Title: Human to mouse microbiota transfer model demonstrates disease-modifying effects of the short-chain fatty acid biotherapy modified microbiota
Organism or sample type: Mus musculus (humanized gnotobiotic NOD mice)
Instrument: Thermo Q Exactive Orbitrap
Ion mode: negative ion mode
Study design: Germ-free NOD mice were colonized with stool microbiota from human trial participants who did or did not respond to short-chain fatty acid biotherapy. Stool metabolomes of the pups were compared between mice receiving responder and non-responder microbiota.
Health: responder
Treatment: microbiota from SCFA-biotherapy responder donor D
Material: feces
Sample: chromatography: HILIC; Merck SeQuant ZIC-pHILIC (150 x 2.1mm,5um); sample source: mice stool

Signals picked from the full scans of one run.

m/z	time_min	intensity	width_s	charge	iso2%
322.117	3.52	6.5e6	30	-	-
393.156	3.52	5.4e6	24	-	-
255.261	3.52	4.3e6	6	-	-
214.189	3.53	4.8e6	16	-	-
268.236	3.53	4.5e6	27	-	-
225.185	3.53	4.0e6	13	-	-
342.265	3.53	3.9e6	32	-	-
392.153	3.56	2.1e7	30	-	-
298.247	3.56	1.9e7	26	-	-
293.212	3.56	1.5e7	23	1	-
633.508	3.56	5.6e6	27	-	-
187.098	3.56	3.3e6	22	-	-
293.176	3.58	5.7e6	24	-	-
162.023	3.59	6.4e6	24	-	-
265.217	3.59	4.4e6	24	-	-
297.243	3.61	9.8e7	28	-	-
213.186	3.61	2.7e7	21	-	-
295.228	3.61	2.5e7	32	-	-
568.301	3.61	4.9e6	13	-	-
536.476	3.62	3.3e6	6	-	-
199.170	3.64	2.9e7	19	1	-
510.290	3.64	3.4e6	15	-	-
380.153	3.65	1.5e7	16	-	-
396.185	3.65	1.4e7	18	-	-
314.242	3.65	1.3e7	14	-	-
553.319	3.65	9.6e6	20	-	-
486.224	3.65	7.6e6	20	-	-
279.283	3.65	6.9e6	9	3	-
281.299	3.65	4.0e6	7	-	-
477.305	3.65	3.8e6	24	-	-
343.228	3.65	3.7e6	9	-	-
507.313	3.65	3.5e6	32	-	-
271.228	3.67	1.8e7	24	1	-
501.173	3.67	8.5e6	24	-	-
569.313	3.67	4.5e6	15	-	-
394.169	3.68	2.2e7	20	1	-
408.148	3.68	5.0e6	15	-	-
583.278	3.68	4.5e6	24	-	-
511.303	3.68	4.0e6	20	-	-
279.191	3.70	8.2e6	18	-	-
309.207	3.70	5.5e6	37	-	-
382.169	3.70	4.9e6	18	-	-
415.281	3.70	4.2e6	29	-	-
323.626	3.70	4.1e6	21	-	-
255.133	3.70	4.0e6	9	-	-
281.207	3.70	3.6e6	20	-	-
322.618	3.70	3.5e6	10	-	-
241.258	3.70	3.3e6	20	-	-
313.238	3.71	5.5e7	24	-	-
185.155	3.71	3.2e6	13	-	-
211.134	3.73	3.6e6	32	-	-
281.130	3.74	1.1e7	19	-	-
323.125	3.74	1.0e7	29	-	-
488.276	3.74	6.2e6	28	-	-
315.254	3.76	3.6e7	18	-	-
279.182	3.76	5.9e6	17	-	-
171.139	3.76	5.8e6	13	-	-
295.264	3.76	3.2e6	30	-	-
394.133	3.79	8.5e6	19	-	-
320.228	3.79	5.2e6	13	-	-
281.632	3.79	4.0e6	36	-	-
316.257	3.80	7.6e6	21	-	-
322.244	3.82	4.0e6	12	-	-
281.281	3.83	4.7e6	18	-	-
349.692	3.83	3.9e6	19	-	-
531.299	3.85	5.2e6	24	-	-
157.123	3.86	1.4e7	14	-	-
179.091	3.86	7.9e6	14	2	-
375.291	3.86	4.2e6	39	-	-
394.226	3.86	3.2e6	13	-	-
412.180	3.88	9.4e6	15	-	-
359.189	3.88	6.1e6	27	-	-
554.319	3.88	4.2e6	26	-	-
496.269	3.89	4.9e6	40	-	-
498.289	3.95	5.6e6	39	-	-
478.293	3.95	4.9e6	31	-	-
581.278	3.95	3.9e6	41	-	-
433.332	3.95	3.5e6	34	-	-
287.223	4.00	7.3e6	14	-	-
482.252	4.00	4.7e6	42	-	-
556.326	4.00	4.1e6	38	-	-
485.327	4.01	1.0e7	53	-	-
309.223	4.01	3.8e6	42	-	-
580.326	4.04	3.5e6	34	-	-
410.164	4.06	4.1e6	25	-	-
155.609	4.09	4.1e6	22	-	-
565.283	4.10	6.9e6	49	-	-
476.277	4.12	5.7e6	35	-	-
155.108	4.13	1.6e7	31	-	-
331.248	4.13	7.1e6	33	-	-
340.159	4.15	4.0e6	34	-	-
486.330	4.15	3.6e6	54	-	-
452.278	4.16	5.2e7	47	1	-
311.223	4.16	1.4e7	40	-	-
403.269	4.16	9.1e6	18	1	-
395.165	4.18	5.8e6	36	-	-
339.156	4.19	1.9e7	47	-	-
512.268	4.25	6.7e6	43	-	-
281.281	4.25	3.4e6	10	-	-
438.262	4.27	6.9e7	40	1	-
